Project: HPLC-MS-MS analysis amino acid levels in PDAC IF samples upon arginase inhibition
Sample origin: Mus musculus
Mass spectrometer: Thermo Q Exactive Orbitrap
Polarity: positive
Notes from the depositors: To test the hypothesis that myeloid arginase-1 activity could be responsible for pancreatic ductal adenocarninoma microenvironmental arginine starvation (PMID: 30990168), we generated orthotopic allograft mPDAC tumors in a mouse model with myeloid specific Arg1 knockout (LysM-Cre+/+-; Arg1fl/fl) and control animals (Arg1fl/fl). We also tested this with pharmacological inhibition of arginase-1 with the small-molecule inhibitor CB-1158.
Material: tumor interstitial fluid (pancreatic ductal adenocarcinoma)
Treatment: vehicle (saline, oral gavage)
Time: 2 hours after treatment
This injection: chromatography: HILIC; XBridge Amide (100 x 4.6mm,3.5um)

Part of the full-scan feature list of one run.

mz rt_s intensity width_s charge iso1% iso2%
239.977 397 1.1e5 20 - - -
258.108 397 1.0e5 9 - - -
280.154 397 8.5e4 10 - - -
144.927 397 6.4e4 11 - - -
146.171 397 6.2e4 26 - - -
264.053 397 6.0e4 6 - - -
139.914 397 5.9e4 30 - - -
240.999 397 5.8e4 17 - - -
236.915 397 5.7e4 16 - - -
338.976 397 5.6e4 11 - - -
214.963 397 5.5e4 19 - - -
392.906 397 5.4e4 11 - - -
132.077 397 4.2e4 17 - - -
359.228 397 4.1e4 20 - - -
201.072 397 4.0e4 17 - - -
442.960 397 3.3e4 9 - - -
312.130 397 3.0e4 6 - - -
268.104 398 8.1e5 10 1 10 -
218.943 398 8.0e5 16 1 5 14
216.226 398 4.8e5 27 1 7 -
262.981 398 3.5e5 16 - - -
120.103 398 2.0e5 11 - - -
112.112 398 2.0e5 27 - - -
218.033 398 1.9e5 20 - - -
232.202 398 1.7e5 9 - - -
122.964 398 1.6e5 19 - - -
210.267 398 1.3e5 10 - - -
378.070 398 1.3e5 9 - - -
300.946 398 1.2e5 13 - - -
115.050 398 1.1e5 20 - - -
226.082 398 1.1e5 9 - - -
316.919 398 9.4e4 11 - - -
181.037 398 8.4e4 17 - - -
222.267 398 8.4e4 26 - - -
184.063 398 8.3e4 11 - - -
182.026 398 8.1e4 24 - - -
213.159 398 7.5e4 9 - - -
140.108 398 5.1e4 53 - - -
395.967 398 4.4e4 14 - - -
222.019 398 4.0e4 6 - - -
75.057 398 3.9e4 48 - - -
458.934 398 3.7e4 7 - - -
207.078 398 3.6e4 22 - - -
110.060 398 3.5e4 96 - - -
202.969 400 6.8e5 13 - - -
163.109 400 3.8e5 9 - - -
234.917 400 2.6e5 17 - - -
185.021 400 2.3e5 24 - - -
201.065 400 2.1e5 7 - - -
258.237 400 2.1e5 26 - - -
360.958 400 2.0e5 13 - - -
185.091 400 1.9e5 9 - - -
376.931 400 1.8e5 14 - - -
260.044 400 1.8e5 22 - - -
206.027 400 1.6e5 16 - - -
276.040 400 1.4e5 10 - - -
224.088 400 1.1e5 20 - - -
204.220 400 1.0e5 9 - - -
175.999 400 9.8e4 9 - - -
188.175 400 9.6e4 24 - - -
114.069 400 9.5e4 10 - - -
78.956 400 9.2e4 16 - - -
160.901 400 9.2e4 13 - - -
344.983 400 8.3e4 13 - - -
244.249 400 8.1e4 10 - - -
259.060 400 7.7e4 23 - - -
130.142 400 7.6e4 14 - - -
256.973 400 7.3e4 16 - - -
246.230 400 7.2e4 11 - - -
295.034 400 7.0e4 6 - - -
161.992 400 6.6e4 13 - - -
243.944 400 6.3e4 9 - - -
208.075 400 6.1e4 19 - - -
185.058 400 5.9e4 46 - - -
205.064 400 5.4e4 7 - - -
264.975 400 5.3e4 11 - - -
255.989 400 5.2e4 16 - - -
332.990 400 5.2e4 7 - - -
180.987 400 4.7e4 16 - - -
304.007 400 4.5e4 9 - - -
82.026 400 4.4e4 32 - - -
204.967 400 4.0e4 13 - - -
94.062 400 3.1e4 70 - - -
256.964 400 3.1e4 9 - - -
146.019 401 4.0e5 16 - - -
196.983 401 3.7e5 7 - - -
154.072 401 3.5e5 10 - - -
180.978 401 3.3e5 19 - - -
186.995 401 3.2e5 13 - - -
212.957 401 2.7e5 7 - - -
284.125 401 1.8e5 7 - - -
181.010 401 1.5e5 7 - - -
173.117 401 1.4e5 7 - - -
311.039 401 1.4e5 7 - - -
268.151 401 1.4e5 7 - - -
180.042 401 1.2e5 7 - - -
284.972 401 1.2e5 11 - - -
177.074 401 1.2e5 8 - - -
235.013 401 1.0e5 7 - - -
124.024 401 9.0e4 20 - - -
178.072 401 8.7e4 8 - - -
436.943 401 8.3e4 14 - - -
295.066 401 7.8e4 7 - - -
420.969 401 6.3e4 13 - - -
148.042 401 5.8e4 14 - - -
225.997 401 4.9e4 17 - - -
180.032 401 4.8e4 7 - - -
323.002 401 4.2e4 9 - - -
352.887 401 4.0e4 17 - - -
263.031 401 3.9e4 11 - - -
202.056 401 3.5e4 23 - - -
121.040 403 5.8e5 13 - - -
183.061 403 4.2e5 20 - - -
225.072 403 3.6e5 19 1 12 12
206.077 403 3.5e5 22 - - -
297.990 403 2.6e5 21 - - -
115.063 403 2.6e5 9 - - -
184.045 403 2.1e5 20 1 13 -
339.017 403 2.0e5 21 - - -
166.051 403 1.7e5 23 - - -
169.133 403 1.0e5 16 - - -
338.966 403 9.9e4 17 - - -
181.020 403 9.0e4 24 - - -
247.004 403 8.9e4 16 - - -
164.068 403 8.8e4 7 - - -
379.993 403 8.1e4 16 - - -
86.071 403 8.1e4 9 - - -
227.970 403 7.9e4 9 - - -
116.891 403 7.4e4 27 - - -
170.117 403 7.2e4 9 - - -
196.096 403 6.7e4 9 - - -
495.240 403 6.7e4 6 - - -
254.961 403 6.6e4 9 - - -
340.990 403 6.1e4 6 - - -
221.162 403 6.0e4 7 - - -
245.042 403 5.9e4 23 - - -
204.016 403 4.8e4 21 - - -
123.084 403 4.6e4 55 - - -
172.851 403 4.5e4 30 - - -
377.144 403 4.4e4 6 - - -
174.995 403 4.2e4 21 - - -
345.249 404 7.8e5 4 - - -
114.893 404 5.1e5 30 - - -
155.087 404 4.3e5 6 - - -
126.066 404 4.3e5 7 - - -
80.948 404 4.2e5 10 - - -
98.919 404 3.7e5 11 - - -
242.113 404 2.6e5 6 - - -
213.934 404 2.4e5 7 - - -
300.166 404 2.4e5 6 - - -
129.102 404 2.3e5 44 - - -
446.259 404 2.2e5 4 - - -
111.092 404 1.8e5 42 - - -
197.960 404 1.7e5 7 - - -
82.945 404 1.6e5 9 - - -
273.084 404 1.4e5 9 - - -
451.214 404 1.3e5 6 - - -
238.987 404 1.1e5 7 - - -
121.974 404 1.1e5 9 - - -
230.916 404 1.1e5 7 - - -
274.165 404 1.0e5 6 - - -
188.128 404 9.8e4 9 - - -
170.854 404 8.8e4 7 - - -
323.040 404 8.6e4 19 - - -
215.931 404 8.5e4 19 - - -
490.285 404 8.4e4 7 - - -
300.180 404 6.2e4 6 - - -
261.130 404 5.5e4 33 - - -
104.107 404 5.4e4 39 - - -
282.013 404 5.1e4 19 - - -
137.948 404 5.1e4 17 - - -
162.112 404 4.7e4 6 - - -
154.086 404 4.5e4 11 - - -
154.880 404 4.3e4 4 - - -
248.163 404 4.0e4 9 - - -
305.156 404 3.7e4 6 - - -
230.810 404 3.6e4 4 - - -
178.122 404 3.3e4 6 - - -
139.086 404 3.2e4 50 - - -
236.150 404 3.0e4 7 - - -
216.981 404 2.9e4 7 - - -
100.112 405 6.5e5 10 - - -
166.072 405 3.7e5 7 - - -
266.138 405 1.5e5 6 - - -
214.942 405 1.4e5 6 - - -
210.133 405 1.2e5 9 - - -
298.114 405 8.5e4 10 - - -
216.940 405 8.4e4 6 - - -
232.913 405 8.1e4 6 - - -
189.890 405 7.1e4 6 - - -
191.887 405 5.5e4 6 - - -
216.021 405 4.8e4 7 - - -
207.124 405 3.4e4 12 - - -
344.227 405 3.0e4 6 - - -
198.010 407 4.9e5 15 1 6 30
156.984 407 2.3e5 14 - - -
209.987 407 2.3e5 15 - - -
240.101 407 2.3e5 11 1 16 -
211.984 407 1.6e5 14 - - -
402.233 407 1.3e5 6 - - -
168.960 407 1.2e5 11 - - -
170.958 407 7.9e4 12 - - -
158.981 407 6.9e4 11 - - -
194.009 407 6.2e4 15 - - -
263.139 407 6.0e4 7 - - -
150.117 407 5.5e4 12 - - -
218.082 407 4.3e4 8 - - -
196.006 407 3.9e4 18 - - -
217.005 407 3.3e4 11 - - -
191.132 407 2.9e4 6 - - -
182.048 408 5.9e4 12 - - -
181.052 408 3.8e4 8 - - -
143.081 408 3.6e4 47 - - -
116.107 411 2.6e5 9 - - -
244.154 411 1.3e5 11 1 13 -
358.206 411 9.4e4 8 - - -
259.103 413 7.4e4 9 - - -
155.118 413 4.9e4 9 - - -
151.109 413 4.0e4 14 - - -
228.098 415 5.2e5 9 1 8 -
271.074 415 5.9e4 17 - - -
387.213 415 4.8e4 12 1 22 -
177.043 416 2.4e5 12 - - -
179.040 416 2.1e5 12 - - -
314.180 416 1.1e5 9 - - -
186.112 416 7.6e4 17 - - -
411.117 416 7.5e4 8 - - -
342.044 416 6.5e4 12 - - -
338.049 418 2.7e5 11 - - -
340.046 418 1.8e5 11 - - -
336.052 418 1.5e5 11 - - -
173.081 418 1.1e5 9 - - -
285.047 418 9.9e4 12 - - -
283.049 418 7.0e4 12 - - -
287.044 418 5.4e4 12 - - -
102.128 418 4.4e4 9 - - -
124.039 418 3.6e4 9 - - -
88.064 418 3.6e4 12 - - -
173.092 419 1.1e5 12 - - -
159.051 419 5.3e4 9 - - -
146.027 419 4.0e4 11 - - -
130.050 421 5.6e5 12 1 5 -
144.065 421 3.3e5 22 - - -
135.066 421 1.3e5 16 - - -
171.076 421 9.7e4 16 - - -
364.196 421 7.7e4 16 - - -
160.097 421 3.7e4 30 - - -
106.050 421 3.3e4 11 - - -
113.107 422 3.2e5 48 - - -
147.076 422 2.4e5 16 - - -
158.081 422 2.2e5 25 - - -
159.076 422 1.4e5 20 - - -
253.128 422 1.2e5 7 - - -
191.048 422 1.2e5 9 - - -
201.112 422 1.0e5 39 - - -
148.060 422 8.2e4 15 - - -
204.123 422 5.2e4 28 - - -
167.081 422 4.2e4 17 - - -
182.081 422 3.8e4 23 - - -
345.130 422 3.0e4 6 - - -
216.159 422 2.9e4 9 - - -
276.180 424 7.6e5 7 1 13 -
270.154 424 2.4e5 9 - - -
138.043 424 2.0e5 6 - - -
130.061 424 1.4e5 6 - - -
219.079 424 1.2e5 7 - - -
169.061 424 1.2e5 13 - - -
222.097 424 9.6e4 15 - - -
204.087 424 7.3e4 15 - - -
190.107 424 7.0e4 25 - - -
153.041 424 6.2e4 6 - - -
175.054 424 4.2e4 7 - - -
186.058 424 3.5e4 7 - - -
183.076 424 3.3e4 9 - - -
109.076 424 3.2e4 44 - - -
74.096 425 4.9e5 97 - - -
185.164 425 4.0e5 13 - - -
473.177 425 3.9e5 6 - - -
275.110 425 2.5e5 7 - - -
246.206 425 1.7e5 30 - - -
218.186 425 1.7e5 7 - - -
60.064 425 1.6e5 30 - - -
286.150 425 1.2e5 4 - - -
133.117 425 1.1e5 10 - - -
177.102 425 1.0e5 10 - - -
219.122 425 6.9e4 57 - - -
346.221 425 6.4e4 6 - - -
152.056 425 6.3e4 6 - - -
123.084 425 6.3e4 6 - - -
214.943 425 4.9e4 4 - - -
141.102 425 4.7e4 29 - - -
372.248 425 4.6e4 6 - - -
159.092 427 4.5e5 10 - - -
146.060 427 4.1e5 9 - - -
144.080 427 3.1e5 10 - - -
303.065 427 2.4e5 9 - - -
265.034 427 2.4e5 10 - - -
402.211 427 2.3e5 7 - - -
132.081 427 2.2e5 11 - - -
206.095 427 2.0e5 9 - - -
128.107 427 1.9e5 14 - - -
385.316 427 1.7e5 6 - - -
262.201 427 1.6e5 30 - - -
371.301 427 1.2e5 7 - - -
281.008 427 1.1e5 9 - - -
338.967 427 9.9e4 9 - - -
121.974 427 9.4e4 36 - - -
274.164 427 9.4e4 7 - - -
197.960 427 8.7e4 29 - - -
143.072 427 7.1e4 7 - - -
202.107 427 5.4e4 11 - - -
212.149 427 3.7e4 22 - - -
169.084 428 6.8e5 10 - - -
130.065 428 5.8e5 13 1 14 -
217.140 428 5.4e5 7 - - -
111.081 428 5.1e5 10 - - -
118.065 428 5.0e5 9 1 10 15
178.117 428 4.9e5 10 - - -
243.053 428 4.7e5 10 1 12 -
167.083 428 3.7e5 9 - - -
98.919 428 3.6e5 36 - - -
174.107 428 3.3e5 9 - - -
207.112 428 3.1e5 7 - - -
139.111 428 3.1e5 17 - - -
199.116 428 2.9e5 9 - - -
152.107 428 2.8e5 10 - - -
274.081 428 2.6e5 9 - - -
249.061 428 2.1e5 10 - - -
177.120 428 1.9e5 7 - - -
289.186 428 1.8e5 7 - - -
231.134 428 1.3e5 10 - - -
170.060 428 1.1e5 7 - - -
439.159 428 9.0e4 6 - - -
98.077 428 8.3e4 8 - - -
107.049 428 8.1e4 9 - - -
312.037 428 7.8e4 7 - - -
174.113 428 7.7e4 19 - - -
116.891 428 7.5e4 11 - - -
302.009 428 7.3e4 7 - - -
84.044 428 7.2e4 29 - - -
241.997 428 7.1e4 8 - - -
185.128 428 6.5e4 13 - - -
309.983 428 6.3e4 7 - - -
296.063 428 5.8e4 7 - - -
75.055 428 4.4e4 32 - - -
258.073 430 7.8e5 7 1 10 -
229.154 430 6.7e5 11 1 15 -
209.102 430 4.8e5 8 - - -
190.996 430 3.9e5 10 - - -
231.084 430 3.6e5 10 - - -
140.079 430 3.3e5 9 - - -
114.893 430 3.0e5 41 - - -
158.090 430 3.0e5 10 - - -
140.125 430 3.0e5 7 - - -
131.049 430 2.8e5 10 - - -
236.051 430 2.7e5 8 - - -
149.060 430 2.7e5 9 - - -
278.170 430 2.5e5 8 - - -
190.086 430 2.4e5 10 - - -
226.024 430 2.4e5 8 - - -
226.128 430 2.3e5 8 - - -
247.057 430 2.2e5 8 - - -
210.049 430 2.1e5 8 - - -
114.072 430 1.8e5 10 - - -
103.054 430 1.7e5 10 - - -
264.054 430 1.7e5 9 - - -
228.196 430 1.4e5 24 - - -
432.730 430 9.8e4 14 - - -
322.993 430 9.7e4 9 - - -
252.025 430 9.6e4 8 - - -
326.145 430 8.8e4 7 - - -
178.143 430 8.6e4 14 - - -
454.743 430 7.7e4 13 - - -
188.079 430 7.5e4 9 - - -
170.854 430 7.1e4 36 - - -
422.194 430 6.3e4 21 - - -
213.123 430 6.0e4 53 - - -
172.119 430 5.7e4 20 - - -
248.163 430 4.2e4 16 - - -
185.059 430 3.9e4 11 - - -
170.129 431 2.7e5 17 - - -
170.081 431 2.0e5 10 - - -
196.108 431 1.7e5 11 - - -
197.176 431 1.3e5 14 - - -
408.177 431 1.1e5 14 - - -
213.934 431 1.0e5 16 - - -
255.119 431 9.2e4 18 - - -
287.125 431 7.6e4 11 - - -
252.015 431 7.6e4 11 - - -
192.003 431 7.1e4 14 - - -
203.183 431 6.8e4 21 - - -
294.009 431 6.1e4 7 - - -
125.107 431 6.0e4 20 - - -
361.163 431 5.6e4 15 - - -
405.175 431 4.7e4 5 - - -
282.964 431 4.1e4 7 - - -
300.201 431 3.9e4 58 - - -
180.145 432 6.4e5 18 - - -
80.948 432 4.5e5 36 - - -
209.092 432 4.0e5 10 - - -
